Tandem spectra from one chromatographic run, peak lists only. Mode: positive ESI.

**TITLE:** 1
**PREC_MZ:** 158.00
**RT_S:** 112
78.998 ... 150 | 97.008 ... 493 | 106.992 ... 269 |
125.003 ... 999 | 139.018 ... 51

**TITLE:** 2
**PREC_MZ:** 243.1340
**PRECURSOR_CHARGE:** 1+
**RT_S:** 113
56.050 ... 32 | 84.045 ... 910 | 86.097 ... 999 |
129.066 ... 76 | 132.102 ... 750 | 141.066 ... 62 |
197.128 ... 745 | 225.123 ... 49 | 243.134 ... 230

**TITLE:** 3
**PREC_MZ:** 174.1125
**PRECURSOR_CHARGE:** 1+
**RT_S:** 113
86.097 ... 999 | 128.107 ... 265 | 132.102 ... 290

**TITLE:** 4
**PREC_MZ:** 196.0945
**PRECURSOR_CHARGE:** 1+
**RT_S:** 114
85.946 ... 157 | 126.972 ... 134 | 130.982 ... 362 |
144.983 ... 105 | 149.961 ... 208 | 171.013 ... 239 |
172.977 ... 244 | 172.991 ... 80 | 178.032 ... 129 |
196.094 ... 999

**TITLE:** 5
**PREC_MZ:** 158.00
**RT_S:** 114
78.998 ... 165 | 84.081 ... 83 | 97.008 ... 542 |
106.992 ... 264 | 125.003 ... 999 | 130.065 ... 34 |
139.018 ... 46

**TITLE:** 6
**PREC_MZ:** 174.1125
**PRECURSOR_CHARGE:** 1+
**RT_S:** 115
86.097 ... 999 | 118.065 ... 35 | 128.107 ... 268 |
132.102 ... 296

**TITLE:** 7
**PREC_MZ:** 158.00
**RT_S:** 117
78.998 ... 144 | 97.008 ... 489 | 106.992 ... 267 |
125.003 ... 999 | 130.065 ... 51 | 139.018 ... 41

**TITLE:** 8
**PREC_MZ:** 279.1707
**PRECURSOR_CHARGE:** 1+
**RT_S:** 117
86.097 ... 77 | 103.055 ... 46 | 120.081 ... 999 |
132.102 ... 37 | 149.023 ... 121 | 233.165 ... 47 |
279.170 ... 138

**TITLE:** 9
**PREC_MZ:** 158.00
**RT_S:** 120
78.998 ... 145 | 97.008 ... 497 | 106.992 ... 272 |
125.003 ... 999 | 130.065 ... 61 | 139.018 ... 48

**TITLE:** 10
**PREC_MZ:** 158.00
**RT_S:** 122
78.998 ... 137 | 97.008 ... 489 | 106.992 ... 273 |
125.003 ... 999 | 130.065 ... 59 | 139.018 ... 40

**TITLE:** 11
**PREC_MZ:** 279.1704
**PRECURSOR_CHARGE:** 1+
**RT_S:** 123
69.071 ... 93 | 86.097 ... 999 | 120.081 ... 90 |
149.023 ... 57 | 166.086 ... 67 | 248.115 ... 89 |
279.170 ... 100

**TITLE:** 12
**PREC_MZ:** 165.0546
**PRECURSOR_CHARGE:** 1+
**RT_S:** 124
79.055 ... 72 | 81.070 ... 82 | 91.055 ... 52 |
109.065 ... 105 | 137.060 ... 999 | 165.055 ... 168

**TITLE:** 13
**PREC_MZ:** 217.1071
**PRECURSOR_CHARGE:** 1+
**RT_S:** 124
55.055 ... 84 | 83.050 ... 381 | 89.060 ... 169 |
101.060 ... 193 | 111.044 ... 676 | 129.055 ... 183 |
155.070 ... 861 | 173.081 ... 993 | 199.096 ... 126 |
217.107 ... 999

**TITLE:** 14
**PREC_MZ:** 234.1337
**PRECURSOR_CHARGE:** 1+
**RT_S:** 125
55.055 ... 52 | 83.050 ... 102 | 89.060 ... 43 |
101.060 ... 49 | 111.044 ... 232 | 129.055 ... 57 |
155.070 ... 234 | 173.081 ... 337 | 199.097 ... 52 |
217.107 ... 999

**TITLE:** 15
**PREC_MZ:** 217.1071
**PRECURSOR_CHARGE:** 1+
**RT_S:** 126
55.055 ... 197 | 83.050 ... 330 | 89.060 ... 156 |
101.060 ... 139 | 111.044 ... 660 | 129.055 ... 138 |
155.070 ... 826 | 173.081 ... 999 | 199.097 ... 105 |
217.107 ... 904

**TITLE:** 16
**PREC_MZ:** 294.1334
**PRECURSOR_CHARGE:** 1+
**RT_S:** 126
72.081 ... 111 | 145.065 ... 78 | 171.080 ... 109 |
188.107 ... 77 | 195.029 ... 115 | 216.102 ... 263 |
244.097 ... 119 | 266.102 ... 166 | 276.123 ... 284 |
294.133 ... 999

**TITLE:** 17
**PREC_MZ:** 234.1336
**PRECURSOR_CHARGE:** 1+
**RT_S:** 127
55.055 ... 46 | 83.050 ... 103 | 101.060 ... 54 |
111.044 ... 192 | 129.055 ... 54 | 155.070 ... 217 |
173.081 ... 325 | 199.097 ... 48 | 216.101 ... 43 |
217.107 ... 999

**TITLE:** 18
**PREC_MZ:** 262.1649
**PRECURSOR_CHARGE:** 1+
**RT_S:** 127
65.887 ... 999 | 73.912 ... 94 | 174.112 ... 109 |
217.075 ... 180 | 219.091 ... 110

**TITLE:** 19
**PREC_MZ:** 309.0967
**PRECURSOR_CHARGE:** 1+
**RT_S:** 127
153.055 ... 132 | 181.049 ... 627 | 247.061 ... 44 |
249.040 ... 52 | 265.071 ... 143 | 267.050 ... 801 |
273.076 ... 40 | 291.086 ... 999

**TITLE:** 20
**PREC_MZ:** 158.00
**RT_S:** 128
78.998 ... 140 | 97.008 ... 470 | 106.992 ... 277 |
125.003 ... 999 | 130.065 ... 50 | 139.018 ... 48

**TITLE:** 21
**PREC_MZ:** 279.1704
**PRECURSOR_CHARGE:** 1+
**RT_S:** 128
86.097 ... 999 | 120.081 ... 509 | 149.023 ... 61 |
166.086 ... 104 | 279.169 ... 147

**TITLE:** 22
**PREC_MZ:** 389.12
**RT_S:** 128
241.086 ... 54 | 257.081 ... 74 | 269.081 ... 204 |
285.076 ... 50 | 286.083 ... 153 | 287.091 ... 85 |
311.091 ... 118 | 329.102 ... 457 | 371.112 ... 286 |
389.123 ... 999

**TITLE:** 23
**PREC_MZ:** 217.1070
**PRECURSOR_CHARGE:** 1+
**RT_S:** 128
55.055 ... 201 | 83.050 ... 372 | 89.060 ... 172 |
101.060 ... 175 | 111.044 ... 666 | 129.055 ... 183 |
155.070 ... 841 | 173.081 ... 981 | 199.097 ... 128 |
217.107 ... 999

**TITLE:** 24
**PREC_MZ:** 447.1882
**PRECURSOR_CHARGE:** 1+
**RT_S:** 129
69.071 ... 83 | 95.061 ... 46 | 179.034 ... 205 |
194.044 ... 38 | 196.061 ... 171 | 208.060 ... 423 |
264.123 ... 970 | 288.097 ... 436 | 292.117 ... 195 |
447.187 ... 999

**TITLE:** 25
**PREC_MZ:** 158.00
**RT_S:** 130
78.998 ... 153 | 97.008 ... 497 | 106.992 ... 301 |
125.003 ... 999 | 130.065 ... 56 | 139.018 ... 46

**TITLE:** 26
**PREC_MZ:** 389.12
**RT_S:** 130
257.081 ... 44 | 269.080 ... 146 | 283.098 ... 56 |
285.076 ... 55 | 286.083 ... 170 | 287.090 ... 73 |
311.091 ... 123 | 329.101 ... 502 | 371.112 ... 330 |
389.123 ... 999

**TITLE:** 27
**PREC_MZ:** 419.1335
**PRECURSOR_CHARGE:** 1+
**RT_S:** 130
66.072 ... 76 | 281.081 ... 100 | 299.091 ... 110 |
301.070 ... 121 | 309.075 ... 96 | 327.086 ... 131 |
345.096 ... 131 | 369.097 ... 81 | 387.107 ... 999 |
419.134 ... 715

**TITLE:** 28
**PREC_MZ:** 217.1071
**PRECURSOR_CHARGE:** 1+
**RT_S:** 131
55.055 ... 179 | 83.050 ... 319 | 89.060 ... 140 |
101.060 ... 168 | 111.044 ... 624 | 129.055 ... 210 |
155.070 ... 850 | 173.081 ... 969 | 199.096 ... 112 |
217.107 ... 999

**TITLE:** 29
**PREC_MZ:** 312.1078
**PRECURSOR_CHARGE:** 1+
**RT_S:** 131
59.050 ... 72 | 86.060 ... 95 | 87.045 ... 76 |
101.060 ... 93 | 173.060 ... 48 | 194.045 ... 274 |
195.029 ... 112 | 219.065 ... 75 | 280.081 ... 999 |
294.098 ... 77

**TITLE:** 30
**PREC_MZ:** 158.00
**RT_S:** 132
78.998 ... 149 | 97.008 ... 513 | 106.992 ... 271 |
125.003 ... 999 | 130.065 ... 54 | 139.018 ... 50

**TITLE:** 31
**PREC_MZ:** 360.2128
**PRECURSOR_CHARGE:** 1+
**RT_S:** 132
70.066 ... 106 | 86.097 ... 707 | 88.040 ... 68 |
132.102 ... 104 | 141.102 ... 58 | 156.102 ... 69 |
183.113 ... 63 | 201.123 ... 999 | 229.118 ... 640 |
360.218 ... 68

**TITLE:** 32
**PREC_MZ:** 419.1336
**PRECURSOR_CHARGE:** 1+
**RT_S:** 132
66.087 ... 104 | 281.080 ... 107 | 299.090 ... 103 |
301.070 ... 92 | 323.091 ... 84 | 327.085 ... 155 |
345.096 ... 144 | 369.097 ... 90 | 387.107 ... 999 |
419.133 ... 806

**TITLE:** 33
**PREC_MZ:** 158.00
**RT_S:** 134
78.998 ... 142 | 97.008 ... 493 | 106.992 ... 259 |
125.003 ... 999 | 130.065 ... 53 | 139.018 ... 44

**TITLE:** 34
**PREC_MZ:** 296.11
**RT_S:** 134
72.081 ... 44 | 151.039 ... 44 | 179.034 ... 174 |
196.060 ... 77 | 208.060 ... 42 | 250.107 ... 999 |
296.113 ... 196

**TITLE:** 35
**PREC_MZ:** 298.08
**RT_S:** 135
73.047 ... 360 | 91.058 ... 456 | 195.029 ... 209 |
226.043 ... 200 | 252.112 ... 334 | 266.066 ... 633 |
267.999 ... 999 | 282.050 ... 417 | 284.030 ... 649 |
298.079 ... 144

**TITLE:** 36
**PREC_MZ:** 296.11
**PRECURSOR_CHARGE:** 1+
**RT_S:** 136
72.081 ... 39 | 151.039 ... 53 | 179.034 ... 159 |
196.061 ... 72 | 208.061 ... 45 | 250.107 ... 999 |
296.112 ... 198

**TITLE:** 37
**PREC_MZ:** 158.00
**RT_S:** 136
78.998 ... 131 | 97.008 ... 487 | 106.992 ... 271 |
125.003 ... 999 | 130.065 ... 54 | 139.018 ... 38 |
158.003 ... 33

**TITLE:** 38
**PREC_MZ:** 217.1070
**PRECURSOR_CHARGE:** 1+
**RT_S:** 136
55.055 ... 182 | 83.050 ... 356 | 89.060 ... 164 |
101.060 ... 174 | 111.044 ... 625 | 129.055 ... 177 |
155.070 ... 883 | 173.081 ... 999 | 199.097 ... 126 |
217.107 ... 959

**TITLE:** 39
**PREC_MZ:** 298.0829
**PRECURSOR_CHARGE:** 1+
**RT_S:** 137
73.047 ... 266 | 91.058 ... 461 | 225.043 ... 90 |
226.043 ... 262 | 266.067 ... 69 | 267.000 ... 100 |
267.999 ... 999 | 282.051 ... 430 | 284.031 ... 808 |
298.080 ... 116

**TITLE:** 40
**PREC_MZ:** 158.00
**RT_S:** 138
78.998 ... 135 | 97.008 ... 480 | 106.992 ... 269 |
125.003 ... 999 | 130.065 ... 37 | 139.018 ... 43

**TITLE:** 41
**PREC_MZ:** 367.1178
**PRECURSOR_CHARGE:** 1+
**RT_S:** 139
190.078 ... 317 | 205.101 ... 332 | 261.091 ... 729 |
289.085 ... 371 | 303.101 ... 465 | 307.096 ... 999 |
319.096 ... 421 | 321.112 ... 351 | 331.096 ... 329 |
349.107 ... 443

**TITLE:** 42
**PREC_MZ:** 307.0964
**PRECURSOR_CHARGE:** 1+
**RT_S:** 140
190.077 ... 186 | 203.085 ... 48 | 205.101 ... 213 |
215.085 ... 49 | 218.072 ... 114 | 233.096 ... 116 |
261.091 ... 599 | 279.102 ... 98 | 289.086 ... 308 |
307.096 ... 999

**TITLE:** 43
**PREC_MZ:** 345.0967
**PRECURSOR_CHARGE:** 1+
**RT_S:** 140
145.064 ... 31 | 181.050 ... 67 | 215.069 ... 48 |
243.064 ... 57 | 247.060 ... 135 | 287.072 ... 43 |
289.070 ... 899 | 299.104 ... 36 | 327.100 ... 64 |
345.096 ... 999

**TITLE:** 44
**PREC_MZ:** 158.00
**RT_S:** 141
78.998 ... 156 | 97.008 ... 472 | 106.992 ... 278 |
125.003 ... 999 | 130.065 ... 36 | 139.018 ... 44

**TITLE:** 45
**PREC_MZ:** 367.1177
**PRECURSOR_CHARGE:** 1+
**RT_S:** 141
190.078 ... 261 | 205.102 ... 266 | 261.091 ... 665 |
289.085 ... 306 | 303.101 ... 417 | 307.096 ... 999 |
319.096 ... 369 | 321.112 ... 356 | 331.097 ... 313 |
349.107 ... 518

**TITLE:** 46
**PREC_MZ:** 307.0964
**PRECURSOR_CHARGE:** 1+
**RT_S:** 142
189.070 ... 41 | 190.078 ... 165 | 203.085 ... 41 |
205.101 ... 176 | 218.073 ... 115 | 233.096 ... 120 |
261.091 ... 555 | 279.102 ... 118 | 289.087 ... 286 |
307.096 ... 999

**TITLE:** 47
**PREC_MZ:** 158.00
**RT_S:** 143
78.998 ... 146 | 97.008 ... 511 | 106.992 ... 285 |
125.003 ... 999 | 130.065 ... 36 | 139.018 ... 44

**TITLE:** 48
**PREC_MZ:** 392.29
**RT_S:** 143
57.071 ... 146 | 71.086 ... 200 | 149.023 ... 999 |
150.027 ... 476 | 167.034 ... 137 | 168.037 ... 59

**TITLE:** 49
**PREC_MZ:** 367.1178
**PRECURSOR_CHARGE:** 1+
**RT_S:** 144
190.077 ... 347 | 261.091 ... 773 | 289.086 ... 444 |
303.102 ... 500 | 307.096 ... 999 | 319.096 ... 546 |
321.112 ... 413 | 331.096 ... 360 | 349.107 ... 507 |
367.116 ... 412

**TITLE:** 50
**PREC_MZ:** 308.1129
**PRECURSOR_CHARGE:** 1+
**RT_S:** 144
86.097 ... 255 | 151.039 ... 148 | 179.034 ... 296 |
195.029 ... 508 | 196.060 ... 400 | 208.060 ... 133 |
252.050 ... 804 | 262.109 ... 266 | 280.118 ... 421 |
308.113 ... 999

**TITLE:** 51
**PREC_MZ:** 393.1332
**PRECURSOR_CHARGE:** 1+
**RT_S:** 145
95.050 ... 399 | 97.065 ... 626 | 281.081 ... 369 |
287.070 ... 305 | 305.081 ... 282 | 317.081 ... 298 |
345.112 ... 274 | 351.123 ... 590 | 375.123 ... 255 |
393.133 ... 999

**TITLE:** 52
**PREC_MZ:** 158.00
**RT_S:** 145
78.998 ... 149 | 97.008 ... 525 | 106.992 ... 291 |
125.003 ... 999 | 130.065 ... 31 | 139.018 ... 50

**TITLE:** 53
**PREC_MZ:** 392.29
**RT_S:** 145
57.071 ... 112 | 71.086 ... 180 | 149.023 ... 999 |
150.027 ... 453 | 167.034 ... 156 | 168.037 ... 74

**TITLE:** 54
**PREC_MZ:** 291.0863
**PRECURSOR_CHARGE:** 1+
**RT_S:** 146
85.029 ... 98 | 127.039 ... 159 | 139.039 ... 578 |
153.055 ... 999 | 203.070 ... 94 | 205.049 ... 72 |
207.065 ... 68 | 249.075 ... 107 | 251.055 ... 115 |
291.086 ... 703

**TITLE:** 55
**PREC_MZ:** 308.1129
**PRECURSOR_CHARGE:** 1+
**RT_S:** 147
86.097 ... 277 | 151.039 ... 149 | 179.034 ... 305 |
195.029 ... 486 | 196.060 ... 383 | 208.061 ... 115 |
252.050 ... 769 | 262.108 ... 219 | 280.118 ... 384 |
308.113 ... 999

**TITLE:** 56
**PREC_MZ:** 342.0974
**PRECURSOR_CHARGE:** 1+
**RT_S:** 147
79.055 ... 47 | 103.055 ... 130 | 120.081 ... 244 |
139.039 ... 36 | 195.029 ... 276 | 222.091 ... 56 |
268.096 ... 70 | 296.092 ... 999 | 314.102 ... 111 |
342.097 ... 421

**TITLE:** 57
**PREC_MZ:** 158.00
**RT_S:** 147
78.998 ... 155 | 97.008 ... 498 | 106.992 ... 273 |
125.003 ... 999 | 139.018 ... 50

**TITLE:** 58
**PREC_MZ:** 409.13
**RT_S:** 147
221.060 ... 143 | 277.084 ... 154 | 279.066 ... 216 |
303.102 ... 156 | 333.074 ... 195 | 333.110 ... 170 |
349.105 ... 431 | 363.124 ... 405 | 381.132 ... 147 |
391.116 ... 999

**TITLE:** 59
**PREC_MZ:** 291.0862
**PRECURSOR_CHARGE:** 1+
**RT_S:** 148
127.039 ... 136 | 139.039 ... 570 | 153.055 ... 999 |
161.060 ... 97 | 245.044 ... 129 | 249.075 ... 125 |
251.055 ... 116 | 267.050 ... 101 | 273.039 ... 139 |
291.085 ... 828

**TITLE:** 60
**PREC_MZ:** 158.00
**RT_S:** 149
78.998 ... 157 | 97.008 ... 474 | 106.992 ... 282 |
125.003 ... 999 | 139.018 ... 45

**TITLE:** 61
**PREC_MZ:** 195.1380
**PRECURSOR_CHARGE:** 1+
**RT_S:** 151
79.055 ... 307 | 81.070 ... 279 | 93.070 ... 732 |
95.086 ... 208 | 97.065 ... 400 | 107.086 ... 253 |
135.117 ... 999 | 159.117 ... 197 | 177.127 ... 444 |
195.138 ... 284

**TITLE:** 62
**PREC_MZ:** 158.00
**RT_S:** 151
78.998 ... 162 | 97.008 ... 497 | 106.992 ... 275 |
125.003 ... 999 | 139.018 ... 44

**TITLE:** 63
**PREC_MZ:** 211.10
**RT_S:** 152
91.055 ... 39 | 129.070 ... 54 | 137.060 ... 109 |
147.080 ... 44 | 151.039 ... 36 | 160.052 ... 55 |
165.091 ... 117 | 175.075 ... 193 | 178.062 ... 38 |
193.086 ... 999

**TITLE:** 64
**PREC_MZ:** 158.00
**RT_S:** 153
78.998 ... 150 | 97.008 ... 470 | 106.992 ... 260 |
125.003 ... 999 | 139.018 ... 42

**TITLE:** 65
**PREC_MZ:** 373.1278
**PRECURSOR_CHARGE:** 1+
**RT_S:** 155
65.972 ... 268 | 241.086 ... 44 | 269.081 ... 121 |
286.084 ... 176 | 295.099 ... 46 | 313.107 ... 728 |
332.111 ... 65 | 343.115 ... 43 | 355.116 ... 281 |
373.129 ... 999

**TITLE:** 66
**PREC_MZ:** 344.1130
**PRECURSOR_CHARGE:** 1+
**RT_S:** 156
91.055 ... 81 | 105.070 ... 61 | 120.081 ... 48 |
151.039 ... 101 | 179.034 ... 173 | 298.107 ... 999 |
344.113 ... 344

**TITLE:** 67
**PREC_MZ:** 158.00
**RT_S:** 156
78.998 ... 149 | 97.008 ... 500 | 106.992 ... 282 |
125.003 ... 999 | 139.018 ... 48

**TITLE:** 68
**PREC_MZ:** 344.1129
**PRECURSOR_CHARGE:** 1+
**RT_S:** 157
91.055 ... 94 | 105.070 ... 64 | 120.081 ... 56 |
151.039 ... 107 | 179.034 ... 192 | 298.107 ... 999 |
344.113 ... 338

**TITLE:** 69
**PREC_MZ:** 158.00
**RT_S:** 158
78.998 ... 165 | 97.008 ... 485 | 106.992 ... 260 |
125.003 ... 999 | 139.018 ... 42

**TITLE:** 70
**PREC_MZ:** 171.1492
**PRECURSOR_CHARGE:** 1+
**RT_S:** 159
55.055 ... 124 | 69.071 ... 45 | 72.045 ... 586 |
83.086 ... 150 | 89.071 ... 569 | 97.008 ... 32 |
126.955 ... 49 | 144.966 ... 45 | 148.018 ... 61 |
171.149 ... 999

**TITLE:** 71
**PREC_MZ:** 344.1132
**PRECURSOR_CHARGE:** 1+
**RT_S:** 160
91.055 ... 74 | 105.070 ... 50 | 120.081 ... 55 |
151.039 ... 92 | 179.034 ... 184 | 269.081 ... 65 |
298.107 ... 999 | 344.113 ... 315

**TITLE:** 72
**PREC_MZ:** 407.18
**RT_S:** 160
179.034 ... 209 | 196.060 ... 93 | 208.060 ... 420 |
222.077 ... 122 | 248.092 ... 105 | 264.123 ... 999 |
292.118 ... 604 | 407.183 ... 156

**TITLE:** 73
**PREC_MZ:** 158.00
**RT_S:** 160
78.998 ... 143 | 97.008 ... 470 | 106.992 ... 275 |
125.003 ... 999 | 139.018 ... 47

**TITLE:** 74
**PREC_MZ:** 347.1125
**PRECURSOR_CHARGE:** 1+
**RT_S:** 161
55.055 ... 66 | 67.019 ... 38 | 83.050 ... 53 |
153.054 ... 60 | 181.049 ... 438 | 249.040 ... 59 |
267.050 ... 875 | 291.050 ... 141 | 347.112 ... 999

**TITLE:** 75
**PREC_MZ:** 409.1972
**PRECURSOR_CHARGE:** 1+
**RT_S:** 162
72.082 ... 37 | 179.034 ... 341 | 196.060 ... 181 |
208.060 ... 250 | 250.107 ... 999 | 264.123 ... 442 |
278.102 ... 612 | 292.118 ... 243 | 409.196 ... 170

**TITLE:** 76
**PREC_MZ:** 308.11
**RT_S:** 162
86.097 ... 278 | 151.039 ... 177 | 179.034 ... 281 |
194.045 ... 115 | 195.028 ... 614 | 196.060 ... 428 |
252.050 ... 777 | 262.108 ... 328 | 280.118 ... 406 |
308.114 ... 999

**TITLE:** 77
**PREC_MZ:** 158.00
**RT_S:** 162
78.998 ... 149 | 97.008 ... 490 | 106.992 ... 283 |
125.003 ... 999 | 139.018 ... 39

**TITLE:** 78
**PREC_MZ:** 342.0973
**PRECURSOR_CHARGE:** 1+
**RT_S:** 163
79.055 ... 54 | 103.055 ... 139 | 120.081 ... 283 |
139.039 ... 69 | 194.045 ... 55 | 195.029 ... 246 |
268.097 ... 57 | 296.092 ... 999 | 314.102 ... 92 |
342.097 ... 425

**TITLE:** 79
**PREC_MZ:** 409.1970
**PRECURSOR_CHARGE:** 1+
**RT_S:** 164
65.893 ... 63 | 65.897 ... 181 | 179.034 ... 301 |
208.060 ... 391 | 222.076 ... 125 | 250.107 ... 300 |
264.123 ... 999 | 278.101 ... 189 | 292.118 ... 532 |
409.203 ... 198

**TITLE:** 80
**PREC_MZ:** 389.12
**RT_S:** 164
65.979 ... 74 | 283.097 ... 45 | 300.099 ... 159 |
310.084 ... 70 | 311.091 ... 347 | 328.094 ... 231 |
329.102 ... 42 | 353.102 ... 208 | 371.112 ... 999 |
389.123 ... 73

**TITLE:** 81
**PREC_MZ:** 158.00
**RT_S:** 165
78.998 ... 151 | 97.008 ... 479 | 106.992 ... 279 |
125.003 ... 999 | 139.018 ... 45

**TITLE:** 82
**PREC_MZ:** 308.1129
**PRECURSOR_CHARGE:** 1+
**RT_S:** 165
86.097 ... 307 | 151.039 ... 161 | 179.034 ... 265 |
194.045 ... 110 | 195.029 ... 514 | 196.060 ... 362 |
252.050 ... 723 | 262.107 ... 250 | 280.118 ... 433 |
308.113 ... 999

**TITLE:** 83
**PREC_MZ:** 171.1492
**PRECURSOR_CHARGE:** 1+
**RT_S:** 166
55.055 ... 121 | 69.071 ... 69 | 72.045 ... 604 |
83.086 ... 150 | 89.071 ... 577 | 97.008 ... 49 |
126.955 ... 40 | 144.966 ... 41 | 148.019 ... 49 |
171.149 ... 999

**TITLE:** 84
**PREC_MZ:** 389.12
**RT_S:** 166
283.096 ... 48 | 285.076 ... 43 | 300.099 ... 135 |
310.084 ... 53 | 311.091 ... 329 | 328.094 ... 225 |
329.103 ... 44 | 353.102 ... 200 | 371.112 ... 999 |
389.124 ... 53

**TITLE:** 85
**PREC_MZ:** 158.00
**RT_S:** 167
78.998 ... 149 | 97.008 ... 465 | 106.992 ... 268 |
125.003 ... 999 | 139.018 ... 45 | 148.019 ... 31 |
158.003 ... 30

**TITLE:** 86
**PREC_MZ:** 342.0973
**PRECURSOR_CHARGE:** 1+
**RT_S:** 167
79.055 ... 48 | 103.055 ... 128 | 120.081 ... 298 |
194.045 ... 62 | 195.029 ... 237 | 268.096 ... 69 |
296.092 ... 999 | 314.101 ... 89 | 314.185 ... 45 |
342.097 ... 466

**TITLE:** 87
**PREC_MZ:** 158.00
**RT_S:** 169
78.998 ... 142 | 97.008 ... 499 | 106.992 ... 294 |
125.003 ... 999 | 139.018 ... 45

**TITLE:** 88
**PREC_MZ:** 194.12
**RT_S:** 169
58.066 ... 168 | 82.934 ... 27 | 107.050 ... 131 |
135.044 ... 515 | 137.059 ... 22 | 141.970 ... 22 |
170.973 ... 59 | 194.117 ... 999

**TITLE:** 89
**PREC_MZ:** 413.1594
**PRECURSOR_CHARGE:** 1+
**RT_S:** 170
179.085 ... 160 | 207.080 ... 164 | 235.074 ... 338 |
279.102 ... 89 | 291.113 ... 60 | 323.128 ... 788 |
341.138 ... 999 | 351.121 ... 95 | 369.133 ... 924 |
413.161 ... 665

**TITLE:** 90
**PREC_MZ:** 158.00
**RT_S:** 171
78.998 ... 149 | 97.008 ... 472 | 106.992 ... 282 |
125.003 ... 999 | 139.018 ... 40

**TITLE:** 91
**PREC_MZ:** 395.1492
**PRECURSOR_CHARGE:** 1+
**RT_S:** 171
191.085 ... 71 | 219.080 ... 65 | 247.077 ... 80 |
263.107 ... 380 | 291.101 ... 143 | 305.117 ... 924 |
323.128 ... 968 | 351.123 ... 999 | 367.076 ... 70 |
395.150 ... 296

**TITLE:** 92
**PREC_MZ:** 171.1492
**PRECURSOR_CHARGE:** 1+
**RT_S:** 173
53.940 ... 39 | 55.055 ... 103 | 69.071 ... 38 |
72.045 ... 597 | 83.086 ... 160 | 89.072 ... 659 |
97.008 ... 57 | 126.955 ... 39 | 148.018 ... 61 |
171.149 ... 999

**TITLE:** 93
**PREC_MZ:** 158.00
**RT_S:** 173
78.998 ... 157 | 97.008 ... 515 | 106.992 ... 273 |
125.003 ... 999 | 139.018 ... 46

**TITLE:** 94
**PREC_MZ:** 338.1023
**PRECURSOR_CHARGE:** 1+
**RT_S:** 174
130.065 ... 358 | 153.055 ... 32 | 158.060 ... 291 |
181.049 ... 999 | 338.103 ... 50

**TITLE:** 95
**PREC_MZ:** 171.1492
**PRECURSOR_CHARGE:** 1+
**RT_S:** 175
55.055 ... 90 | 69.071 ... 46 | 72.045 ... 573 |
83.086 ... 177 | 89.072 ... 618 | 97.008 ... 63 |
126.955 ... 49 | 144.966 ... 45 | 148.018 ... 61 |
171.149 ... 999

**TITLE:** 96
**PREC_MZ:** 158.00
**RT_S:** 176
78.998 ... 143 | 97.008 ... 491 | 106.992 ... 287 |
125.003 ... 999 | 130.065 ... 40 | 139.018 ... 48 |
158.003 ... 30

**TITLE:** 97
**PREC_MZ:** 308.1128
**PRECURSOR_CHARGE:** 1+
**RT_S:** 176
86.097 ... 275 | 151.039 ... 362 | 179.034 ... 496 |
194.045 ... 94 | 195.029 ... 405 | 196.060 ... 512 |
252.050 ... 999 | 262.107 ... 185 | 280.118 ... 171 |
308.113 ... 899

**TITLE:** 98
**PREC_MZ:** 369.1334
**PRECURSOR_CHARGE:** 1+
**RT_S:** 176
178.078 ... 105 | 179.085 ... 184 | 190.078 ... 106 |
207.081 ... 160 | 235.075 ... 477 | 261.091 ... 88 |
279.102 ... 999 | 297.112 ... 987 | 325.107 ... 729 |
369.135 ... 209

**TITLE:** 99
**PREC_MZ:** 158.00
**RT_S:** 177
78.998 ... 141 | 97.008 ... 490 | 106.992 ... 286 |
125.003 ... 999 | 139.018 ... 44

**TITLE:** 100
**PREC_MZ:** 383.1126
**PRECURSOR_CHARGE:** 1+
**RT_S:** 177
190.078 ... 93 | 191.086 ... 222 | 219.080 ... 235 |
247.075 ... 139 | 275.071 ... 117 | 293.081 ... 999 |
311.091 ... 820 | 321.076 ... 92 | 339.086 ... 725 |
383.108 ... 118

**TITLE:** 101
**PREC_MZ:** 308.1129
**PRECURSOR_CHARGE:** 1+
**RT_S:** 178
86.097 ... 332 | 151.039 ... 449 | 179.034 ... 485 |
194.045 ... 96 | 195.029 ... 471 | 196.061 ... 470 |
252.050 ... 999 | 262.108 ... 194 | 280.118 ... 195 |
308.113 ... 856

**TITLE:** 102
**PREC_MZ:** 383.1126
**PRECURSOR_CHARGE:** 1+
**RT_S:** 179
178.078 ... 110 | 191.085 ... 230 | 219.080 ... 235 |
247.075 ... 147 | 275.071 ... 138 | 279.065 ... 153 |
293.081 ... 999 | 311.091 ... 823 | 321.075 ... 321 |
339.086 ... 694

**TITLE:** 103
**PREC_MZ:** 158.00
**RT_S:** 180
78.998 ... 150 | 97.008 ... 492 | 106.992 ... 291 |
125.003 ... 999 | 139.018 ... 38

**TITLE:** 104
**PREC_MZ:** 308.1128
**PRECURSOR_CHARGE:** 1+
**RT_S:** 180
69.071 ... 93 | 86.097 ... 572 | 151.039 ... 124 |
179.034 ... 139 | 194.045 ... 201 | 195.029 ... 514 |
252.050 ... 201 | 262.107 ... 168 | 280.118 ... 368 |
308.113 ... 999

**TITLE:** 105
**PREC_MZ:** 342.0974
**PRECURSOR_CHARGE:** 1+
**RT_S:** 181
79.055 ... 94 | 103.055 ... 300 | 107.050 ... 59 |
120.081 ... 771 | 194.045 ... 134 | 195.029 ... 414 |
281.069 ... 55 | 296.092 ... 918 | 314.103 ... 98 |
342.097 ... 999

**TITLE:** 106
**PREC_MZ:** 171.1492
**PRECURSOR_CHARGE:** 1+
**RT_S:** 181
55.055 ... 116 | 69.071 ... 32 | 72.045 ... 573 |
83.086 ... 171 | 89.072 ... 613 | 97.008 ... 55 |
126.956 ... 35 | 144.966 ... 40 | 148.018 ... 67 |
171.149 ... 999

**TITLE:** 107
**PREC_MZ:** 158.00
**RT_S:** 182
78.998 ... 146 | 97.008 ... 479 | 106.992 ... 267 |
125.003 ... 999 | 139.018 ... 51

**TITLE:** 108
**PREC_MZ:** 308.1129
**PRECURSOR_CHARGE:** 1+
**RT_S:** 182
86.097 ... 398 | 151.039 ... 434 | 179.034 ... 516 |
194.045 ... 149 | 195.029 ... 531 | 196.060 ... 528 |
252.050 ... 964 | 262.108 ... 201 | 280.118 ... 227 |
308.113 ... 999

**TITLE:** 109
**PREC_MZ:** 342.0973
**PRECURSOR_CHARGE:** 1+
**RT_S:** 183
79.055 ... 103 | 103.055 ... 320 | 107.050 ... 83 |
120.081 ... 758 | 139.039 ... 57 | 194.045 ... 133 |
195.029 ... 408 | 296.092 ... 911 | 314.101 ... 75 |
342.097 ... 999

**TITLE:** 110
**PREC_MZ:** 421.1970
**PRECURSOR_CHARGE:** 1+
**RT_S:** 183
69.071 ... 44 | 86.097 ... 52 | 179.033 ... 125 |
194.045 ... 209 | 208.061 ... 61 | 252.049 ... 94 |
262.108 ... 417 | 264.123 ... 144 | 308.113 ... 251 |
421.197 ... 999

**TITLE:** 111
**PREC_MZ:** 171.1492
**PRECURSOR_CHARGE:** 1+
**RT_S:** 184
55.055 ... 108 | 72.045 ... 546 | 83.086 ... 148 |
89.072 ... 601 | 97.008 ... 58 | 126.956 ... 40 |
130.008 ... 43 | 144.966 ... 35 | 148.018 ... 63 |
171.149 ... 999

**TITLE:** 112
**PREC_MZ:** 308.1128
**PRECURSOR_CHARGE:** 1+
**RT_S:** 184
86.097 ... 325 | 151.039 ... 438 | 179.034 ... 490 |
194.045 ... 81 | 195.029 ... 387 | 196.061 ... 560 |
252.050 ... 999 | 262.107 ... 175 | 280.118 ... 174 |
308.113 ... 882

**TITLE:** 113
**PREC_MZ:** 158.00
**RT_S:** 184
78.998 ... 142 | 97.008 ... 497 | 106.992 ... 288 |
125.003 ... 999 | 139.018 ... 44

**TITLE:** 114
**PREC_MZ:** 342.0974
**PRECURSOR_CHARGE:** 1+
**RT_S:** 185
79.055 ... 87 | 103.055 ... 261 | 107.049 ... 72 |
120.081 ... 697 | 194.045 ... 103 | 195.029 ... 390 |
281.068 ... 46 | 296.092 ... 888 | 314.102 ... 84 |
342.097 ... 999

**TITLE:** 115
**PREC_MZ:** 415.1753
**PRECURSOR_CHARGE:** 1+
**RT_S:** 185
91.055 ... 259 | 105.070 ... 264 | 119.086 ... 386 |
147.080 ... 286 | 165.091 ... 234 | 199.076 ... 99 |
347.113 ... 279 | 379.156 ... 175 | 397.164 ... 999 |
415.175 ... 950

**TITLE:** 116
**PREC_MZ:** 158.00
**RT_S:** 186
78.998 ... 146 | 97.008 ... 480 | 106.992 ... 277 |
125.003 ... 999 | 139.018 ... 47 | 148.018 ... 33

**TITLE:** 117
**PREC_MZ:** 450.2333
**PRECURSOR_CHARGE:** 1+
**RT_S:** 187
55.055 ... 145 | 83.050 ... 291 | 111.044 ... 222 |
113.060 ... 92 | 155.070 ... 777 | 173.081 ... 157 |
217.107 ... 176 | 389.181 ... 100 | 433.207 ... 999 |
450.234 ... 384

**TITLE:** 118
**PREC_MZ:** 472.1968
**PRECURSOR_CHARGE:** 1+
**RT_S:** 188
207.081 ... 230 | 208.088 ... 268 | 236.084 ... 296 |
291.137 ... 371 | 307.134 ... 278 | 359.127 ... 284 |
377.139 ... 547 | 395.150 ... 999 | 455.170 ... 318 |
472.197 ... 347

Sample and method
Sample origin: Epicoccum nigrum
Mass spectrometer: Q Exactive Plus
Preparation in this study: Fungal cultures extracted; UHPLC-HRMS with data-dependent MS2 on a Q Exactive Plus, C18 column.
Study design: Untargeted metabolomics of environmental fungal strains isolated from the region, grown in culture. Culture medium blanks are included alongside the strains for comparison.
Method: UHPLC-HRMS ddMS2 C18 Q Exactive Plus
Title: environmental fungi dataset 01
